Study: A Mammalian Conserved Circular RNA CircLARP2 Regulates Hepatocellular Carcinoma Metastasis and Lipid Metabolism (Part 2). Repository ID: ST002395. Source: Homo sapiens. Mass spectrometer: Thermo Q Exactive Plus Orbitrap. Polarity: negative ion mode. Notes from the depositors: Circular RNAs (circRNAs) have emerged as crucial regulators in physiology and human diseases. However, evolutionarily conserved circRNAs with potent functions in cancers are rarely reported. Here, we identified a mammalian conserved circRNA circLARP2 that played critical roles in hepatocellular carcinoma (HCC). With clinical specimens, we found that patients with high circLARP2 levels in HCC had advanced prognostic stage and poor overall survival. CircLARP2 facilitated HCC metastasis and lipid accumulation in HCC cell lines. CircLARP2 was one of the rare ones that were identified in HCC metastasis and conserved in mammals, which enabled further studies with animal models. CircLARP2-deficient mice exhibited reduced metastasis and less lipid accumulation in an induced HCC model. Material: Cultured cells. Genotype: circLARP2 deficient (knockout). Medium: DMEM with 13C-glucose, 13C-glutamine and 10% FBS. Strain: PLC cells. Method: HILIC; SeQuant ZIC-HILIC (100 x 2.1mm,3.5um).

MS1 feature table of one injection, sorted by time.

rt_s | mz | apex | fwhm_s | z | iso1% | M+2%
832 | 452.923 | 2.4e5 | 1 | - | - | -
832 | 238.932 | 2.1e5 | 3 | - | - | -
832 | 249.041 | 1.8e5 | 7 | - | - | -
832 | 318.875 | 1.8e5 | 5 | - | - | -
832 | 327.921 | 1.8e5 | 3 | - | - | -
832 | 172.868 | 1.6e5 | 5 | - | - | -
832 | 299.919 | 1.5e5 | 9 | - | - | -
832 | 166.924 | 6.1e5 | 8 | - | - | -
832 | 129.976 | 5.7e5 | 4 | - | - | -
832 | 221.842 | 3.3e5 | 3 | - | - | -
832 | 255.822 | 2.1e5 | 2 | - | - | -
832 | 172.830 | 1.9e5 | 5 | - | - | -
832 | 187.861 | 1.8e5 | 2 | - | - | -
832 | 803.594 | 1.4e5 | 5 | - | - | -
832 | 233.861 | 1.4e5 | 2 | - | - | -
832 | 231.931 | 7.5e5 | 20 | - | - | -
832 | 221.025 | 3.3e5 | 9 | - | - | -
832 | 242.976 | 3.1e5 | 6 | - | - | -
832 | 368.889 | 2.8e5 | 4 | - | - | -
832 | 119.947 | 2.7e5 | 3 | - | - | -
832 | 181.917 | 2.1e5 | 3 | - | - | -
832 | 154.898 | 1.8e5 | 3 | - | - | -
832 | 234.912 | 1.4e5 | 7 | - | - | -
833 | 155.874 | 7.9e5 | 3 | - | - | -
833 | 157.872 | 4.1e5 | 2 | - | - | -
833 | 257.819 | 1.9e5 | 3 | - | - | -
833 | 153.869 | 1.7e5 | 3 | - | - | -
833 | 137.892 | 1.4e5 | 6 | - | - | -
833 | 119.907 | 4.9e5 | 7 | - | - | -
833 | 171.831 | 4.8e5 | 6 | - | - | -
833 | 215.922 | 4.1e5 | 3 | - | - | -
833 | 206.824 | 2.8e5 | 8 | - | - | -
833 | 121.904 | 2.1e5 | 4 | - | - | -
833 | 185.911 | 4.3e5 | 3 | - | - | -
833 | 135.895 | 4.1e5 | 6 | - | - | -
833 | 160.935 | 4.0e5 | 8 | - | - | -
833 | 243.953 | 2.5e5 | 3 | - | - | -
833 | 163.897 | 2.0e5 | 6 | - | - | -
833 | 396.877 | 1.9e5 | 4 | - | - | -
833 | 188.903 | 1.5e5 | 3 | - | - | -
834 | 284.878 | 7.1e5 | 2 | 1 | 24 | -
834 | 118.927 | 6.2e5 | 2 | - | - | -
834 | 312.909 | 5.1e5 | 2 | 1 | 20 | -
834 | 225.798 | 4.3e5 | 5 | - | - | -
834 | 173.926 | 3.8e5 | 12 | - | - | -
834 | 227.796 | 2.5e5 | 6 | - | - | -
834 | 113.926 | 2.3e5 | 13 | - | - | -
834 | 223.841 | 2.1e5 | 2 | - | - | -
834 | 299.776 | 2.1e5 | 2 | - | - | -
834 | 263.772 | 1.7e5 | 6 | - | - | -
834 | 219.833 | 1.7e5 | 3 | - | - | -
834 | 215.846 | 1.6e5 | 3 | - | - | -
834 | 226.963 | 1.5e5 | 2 | - | - | -
834 | 259.872 | 1.4e5 | 2 | - | - | -
834 | 215.882 | 1.4e5 | 2 | - | - | -
834 | 260.902 | 8.7e5 | 3 | - | - | -
834 | 129.936 | 5.6e5 | 12 | - | - | -
834 | 183.856 | 5.4e5 | 3 | - | - | -
834 | 198.931 | 4.7e5 | 4 | - | - | -
834 | 268.868 | 3.7e5 | 4 | - | - | -
834 | 328.890 | 3.7e5 | 4 | - | - | -
834 | 270.862 | 3.1e5 | 2 | - | - | -
834 | 174.864 | 2.5e5 | 4 | - | - | -
834 | 248.902 | 2.1e5 | 4 | - | - | -
834 | 230.891 | 1.9e5 | 5 | - | - | -
834 | 257.857 | 1.6e5 | 3 | - | - | -
834 | 101.924 | 1.6e5 | 8 | - | - | -
834 | 300.851 | 1.5e5 | 3 | - | - | -
834 | 216.854 | 9.2e5 | 3 | - | - | -
834 | 179.038 | 8.6e5 | 7 | - | - | -
834 | 222.841 | 8.5e5 | 2 | - | - | -
834 | 198.832 | 8.5e5 | 3 | - | - | -
834 | 100.926 | 6.7e5 | 9 | - | - | -
834 | 200.830 | 6.2e5 | 3 | - | - | -
834 | 230.869 | 4.8e5 | 2 | - | - | -
834 | 198.864 | 4.5e5 | 2 | - | - | -
834 | 258.901 | 3.9e5 | 3 | - | - | -
834 | 246.886 | 3.7e5 | 4 | - | - | -
834 | 214.874 | 2.9e5 | 2 | - | - | -
834 | 102.938 | 2.7e5 | 5 | - | - | -
834 | 202.858 | 2.4e5 | 2 | - | - | -
834 | 197.856 | 2.3e5 | 3 | - | - | -
834 | 213.819 | 2.3e5 | 3 | - | - | -
834 | 228.842 | 2.2e5 | 3 | - | - | -
834 | 228.010 | 2.2e5 | 3 | - | - | -
834 | 204.902 | 2.2e5 | 3 | - | - | -
834 | 217.854 | 2.1e5 | 2 | - | - | -
834 | 232.897 | 2.1e5 | 4 | - | - | -
834 | 145.924 | 1.7e5 | 8 | - | - | -
834 | 261.775 | 1.7e5 | 6 | - | - | -
834 | 242.906 | 1.6e5 | 2 | - | - | -
834 | 524.300 | 1.5e5 | 8 | - | - | -
834 | 230.840 | 1.4e5 | 3 | - | - | -
835 | 164.998 | 6.1e5 | 7 | - | - | -
835 | 184.916 | 1.4e5 | 4 | - | - | -
835 | 137.999 | 6.0e5 | 4 | - | - | -
835 | 246.075 | 4.4e5 | 3 | 2 | 27 | -
835 | 234.761 | 4.2e5 | 5 | - | - | -
835 | 245.067 | 3.8e5 | 3 | - | - | -
835 | 277.006 | 3.4e5 | 4 | - | - | -
835 | 118.900 | 3.3e5 | 4 | - | - | -
835 | 138.860 | 3.1e5 | 9 | - | - | -
835 | 150.889 | 2.5e5 | 7 | - | - | -
835 | 106.993 | 2.1e5 | 13 | - | - | -
835 | 241.793 | 1.8e5 | 8 | - | - | -
835 | 110.934 | 1.8e5 | 6 | - | - | -
835 | 202.827 | 1.4e5 | 3 | - | - | -
835 | 280.941 | 1.4e5 | 7 | - | - | -
835 | 298.988 | 4.7e5 | 4 | - | - | -
835 | 152.925 | 3.1e5 | 6 | - | - | -
835 | 333.897 | 1.9e5 | 5 | - | - | -
835 | 197.923 | 1.7e5 | 4 | - | - | -
835 | 236.759 | 1.4e5 | 6 | - | - | -
836 | 232.764 | 6.0e5 | 4 | - | - | -
836 | 256.955 | 4.9e5 | 9 | - | - | -
836 | 224.062 | 4.1e5 | 3 | - | - | -
836 | 230.766 | 3.7e5 | 5 | - | - | -
836 | 108.935 | 3.7e5 | 6 | - | - | -
836 | 182.954 | 2.2e5 | 7 | - | - | -
836 | 154.923 | 1.6e5 | 5 | - | - | -
836 | 228.960 | 6.0e5 | 8 | - | - | -
836 | 394.891 | 2.9e5 | 11 | - | - | -
836 | 388.874 | 2.2e5 | 15 | - | - | -
836 | 238.077 | 8.5e5 | 3 | 2 | 31 | -
836 | 100.905 | 1.7e5 | 7 | - | - | -
836 | 326.903 | 3.0e5 | 12 | - | - | -
836 | 210.950 | 2.6e5 | 9 | - | - | -
837 | 134.988 | 4.9e5 | 18 | - | - | -
837 | 142.896 | 1.6e5 | 8 | - | - | -
837 | 258.916 | 3.0e5 | 12 | - | - | -
839 | 142.983 | 1.9e5 | 7 | - | - | -
839 | 445.831 | 1.4e5 | 6 | - | - | -
839 | 193.857 | 2.8e5 | 13 | - | - | -
839 | 427.858 | 2.8e5 | 8 | - | - | -
839 | 297.900 | 2.1e5 | 12 | - | - | -
839 | 229.920 | 7.4e5 | 15 | - | - | -
839 | 359.871 | 3.5e5 | 9 | - | - | -
839 | 207.967 | 2.6e5 | 8 | - | - | -
839 | 192.009 | 1.4e5 | 7 | - | - | -
840 | 235.999 | 4.2e5 | 9 | - | - | -
840 | 191.860 | 2.5e5 | 13 | - | - | -
840 | 157.899 | 2.5e5 | 12 | - | - | -
840 | 163.978 | 1.6e5 | 8 | - | - | -
840 | 377.844 | 1.8e5 | 9 | - | - | -
840 | 352.926 | 1.7e5 | 9 | - | - | -
840 | 204.980 | 1.5e5 | 14 | - | - | -
840 | 291.884 | 8.4e5 | 16 | - | - | -
840 | 505.801 | 2.4e5 | 9 | - | - | -
840 | 184.993 | 1.4e5 | 12 | - | - | -
841 | 363.893 | 1.7e5 | 12 | - | - | -
841 | 181.897 | 1.5e5 | 29 | - | - | -
841 | 195.959 | 1.4e5 | 13 | - | - | -
841 | 193.952 | 6.0e5 | 11 | - | - | -
841 | 309.856 | 5.4e5 | 21 | - | - | -
841 | 443.831 | 3.3e5 | 13 | - | - | -
841 | 550.799 | 1.6e5 | 13 | - | - | -
841 | 169.925 | 1.5e5 | 12 | - | - | -
841 | 128.967 | 7.2e5 | 13 | - | - | -
841 | 231.917 | 5.2e5 | 17 | - | - | -
841 | 143.935 | 2.9e5 | 4 | - | - | -
841 | 203.886 | 6.6e5 | 12 | - | - | -
841 | 241.946 | 5.3e5 | 14 | - | - | -
841 | 414.828 | 1.6e5 | 10 | - | - | -
842 | 281.855 | 1.8e5 | 16 | - | - | -
842 | 488.829 | 2.5e5 | 12 | - | - | -
842 | 205.988 | 3.7e5 | 15 | - | - | -
842 | 156.998 | 2.8e5 | 13 | - | - | -
842 | 131.951 | 1.9e5 | 10 | - | - | -
842 | 247.983 | 3.5e5 | 14 | - | - | -
843 | 123.902 | 8.5e5 | 26 | - | - | -
843 | 114.951 | 6.3e5 | 6 | - | - | -
843 | 167.928 | 3.9e5 | 12 | - | - | -
843 | 219.951 | 3.8e5 | 15 | - | - | -
843 | 184.957 | 3.6e5 | 13 | - | - | -
843 | 434.893 | 3.0e5 | 10 | - | - | -
843 | 463.768 | 2.5e5 | 17 | - | - | -
843 | 424.818 | 2.5e5 | 15 | - | - | -
843 | 159.983 | 1.7e5 | 13 | - | - | -
843 | 159.896 | 1.6e5 | 11 | - | - | -
843 | 105.936 | 1.5e5 | 25 | - | - | -
843 | 152.978 | 8.9e5 | 26 | - | - | -
843 | 213.915 | 5.9e5 | 12 | - | - | -
843 | 366.905 | 5.6e5 | 13 | - | - | -
843 | 406.862 | 3.3e5 | 11 | - | - | -
843 | 311.852 | 2.1e5 | 17 | - | - | -
843 | 336.879 | 1.4e5 | 11 | - | - | -
843 | 156.962 | 1.4e5 | 12 | - | - | -
843 | 267.910 | 1.4e5 | 17 | - | - | -
843 | 176.949 | 1.4e5 | 9 | - | - | -
843 | 420.841 | 7.0e5 | 18 | 1 | 19 | -
843 | 149.962 | 2.6e5 | 12 | - | - | -
843 | 378.778 | 1.8e5 | 17 | - | - | -
843 | 195.913 | 1.6e5 | 22 | - | - | -
843 | 151.897 | 1.4e5 | 19 | - | - | -
844 | 531.756 | 1.7e5 | 10 | - | - | -
844 | 133.907 | 1.9e5 | 19 | - | - | -
844 | 328.845 | 1.6e5 | 11 | - | - | -
844 | 237.924 | 1.4e5 | 17 | - | - | -
844 | 103.920 | 7.8e5 | 30 | - | - | -
844 | 124.891 | 2.1e5 | 20 | - | - | -
844 | 304.856 | 2.0e5 | 20 | - | - | -
845 | 276.989 | 2.9e5 | 19 | - | - | -
845 | 212.988 | 2.7e5 | 17 | - | - | -
845 | 365.884 | 2.4e5 | 29 | - | - | -
845 | 223.902 | 2.0e5 | 26 | - | - | -
845 | 306.859 | 1.8e5 | 15 | - | - | -
845 | 338.874 | 8.9e5 | 13 | - | - | -
845 | 392.846 | 1.7e5 | 12 | - | - | -
845 | 346.840 | 1.5e5 | 17 | - | - | -
845 | 295.905 | 2.8e5 | 25 | - | - | -
845 | 482.811 | 2.3e5 | 18 | - | - | -
845 | 500.785 | 1.8e5 | 15 | - | - | -
845 | 383.851 | 1.8e5 | 21 | - | - | -
846 | 285.909 | 2.4e5 | 40 | - | - | -
846 | 312.738 | 1.8e5 | 4 | - | - | -
846 | 146.934 | 1.7e5 | 23 | - | - | -
846 | 159.860 | 1.5e5 | 24 | - | - | -
846 | 332.796 | 1.5e5 | 20 | - | - | -
846 | 437.814 | 2.9e5 | 30 | - | - | -
846 | 122.894 | 6.7e5 | 25 | - | - | -
846 | 135.946 | 1.9e5 | 19 | - | - | -
846 | 169.907 | 1.9e5 | 27 | - | - | -
846 | 208.935 | 1.8e5 | 32 | - | - | -
846 | 410.813 | 1.7e5 | 19 | - | - | -
847 | 189.870 | 8.7e5 | 29 | - | - | -
847 | 129.867 | 8.4e5 | 31 | - | - | -
847 | 177.845 | 8.0e5 | 28 | - | - | -
847 | 179.842 | 7.1e5 | 18 | - | - | -
847 | 123.878 | 6.9e5 | 20 | - | - | -
847 | 161.926 | 3.9e5 | 28 | - | - | -
847 | 143.884 | 3.3e5 | 28 | - | - | -
847 | 211.831 | 2.2e5 | 4 | - | - | -
847 | 173.871 | 1.7e5 | 21 | - | - | -
847 | 199.899 | 5.9e5 | 29 | - | - | -
847 | 153.912 | 1.9e5 | 28 | - | - | -
848 | 114.951 | 7.9e5 | 7 | - | - | -
848 | 261.851 | 5.2e5 | 25 | - | - | -
848 | 143.935 | 4.4e5 | 23 | - | - | -
848 | 342.825 | 4.1e5 | 32 | - | - | -
848 | 101.941 | 4.0e5 | 28 | - | - | -
848 | 117.936 | 2.6e5 | 21 | - | - | -
848 | 187.929 | 2.3e5 | 30 | - | - | -
848 | 356.831 | 3.7e5 | 27 | - | - | -
848 | 395.780 | 2.9e5 | 18 | - | - | -
848 | 227.894 | 9.4e5 | 38 | - | - | -
848 | 125.899 | 3.2e5 | 20 | - | - | -
849 | 163.941 | 5.4e5 | 37 | - | - | -
849 | 143.939 | 2.6e5 | 49 | - | - | -
849 | 492.771 | 1.9e5 | 25 | - | - | -
849 | 191.867 | 1.5e5 | 25 | - | - | -
849 | 278.853 | 7.9e5 | 27 | - | - | -
849 | 424.784 | 2.2e5 | 24 | - | - | -
850 | 219.862 | 4.2e5 | 39 | - | - | -
850 | 344.822 | 1.4e5 | 27 | - | - | -
850 | 350.858 | 3.5e5 | 24 | - | - | -
850 | 353.855 | 1.8e5 | 21 | - | - | -
851 | 324.859 | 2.2e5 | 25 | - | - | -
851 | 237.930 | 1.5e5 | 32 | - | - | -
851 | 205.936 | 3.8e5 | 38 | - | - | -
852 | 233.931 | 4.8e5 | 38 | - | - | -
852 | 322.767 | 1.5e5 | 18 | - | - | -
852 | 114.951 | 7.3e5 | 2 | - | - | -
852 | 142.946 | 2.9e5 | 22 | - | - | -
852 | 257.914 | 2.5e5 | 39 | - | - | -
852 | 329.916 | 1.5e5 | 11 | - | - | -
852 | 301.885 | 1.5e5 | 23 | - | - | -
853 | 308.857 | 1.5e5 | 27 | - | - | -
854 | 185.875 | 1.4e5 | 7 | - | - | -
854 | 315.864 | 2.8e5 | 35 | - | - | -
854 | 201.932 | 2.1e5 | 47 | - | - | -
855 | 498.784 | 3.6e5 | 45 | - | - | -
855 | 268.824 | 1.6e5 | 25 | - | - | -
856 | 213.873 | 2.4e5 | 35 | - | - | -
857 | 165.844 | 4.6e5 | 34 | - | - | -
858 | 150.983 | 4.4e5 | 3 | - | - | -
858 | 203.844 | 3.3e5 | 32 | - | - | -
858 | 157.863 | 2.4e5 | 26 | - | - | -
858 | 314.736 | 2.1e5 | 20 | - | - | -
860 | 121.029 | 4.7e5 | 44 | - | - | -
861 | 114.951 | 6.6e5 | 7 | - | - | -
861 | 150.983 | 3.7e5 | 4 | - | - | -
861 | 181.839 | 2.3e5 | 5 | - | - | -
863 | 236.930 | 3.1e5 | 20 | - | - | -
864 | 142.946 | 2.7e5 | 6 | - | - | -
864 | 157.942 | 1.8e5 | 47 | - | - | -
865 | 198.808 | 2.2e5 | 5 | - | - | -
865 | 196.811 | 1.7e5 | 17 | - | - | -
865 | 127.015 | 5.9e5 | 76 | - | - | -
866 | 201.802 | 7.5e5 | 10 | - | - | -
868 | 150.983 | 3.1e5 | 2 | - | - | -
868 | 123.902 | 4.6e5 | 16 | - | - | -
871 | 142.946 | 2.1e5 | 22 | - | - | -
872 | 150.983 | 3.0e5 | 6 | - | - | -
877 | 120.066 | 4.4e5 | 74 | - | - | -
878 | 132.868 | 8.0e5 | 51 | - | - | -
891 | 142.946 | 1.5e5 | 20 | - | - | -
900 | 150.983 | 2.0e5 | 17 | - | - | -
917 | 150.983 | 1.9e5 | 14 | - | - | -
918 | 120.066 | 4.3e5 | 8 | - | - | -
919 | 132.868 | 4.3e5 | 4 | - | - | -
923 | 127.015 | 5.5e5 | 13 | - | - | -
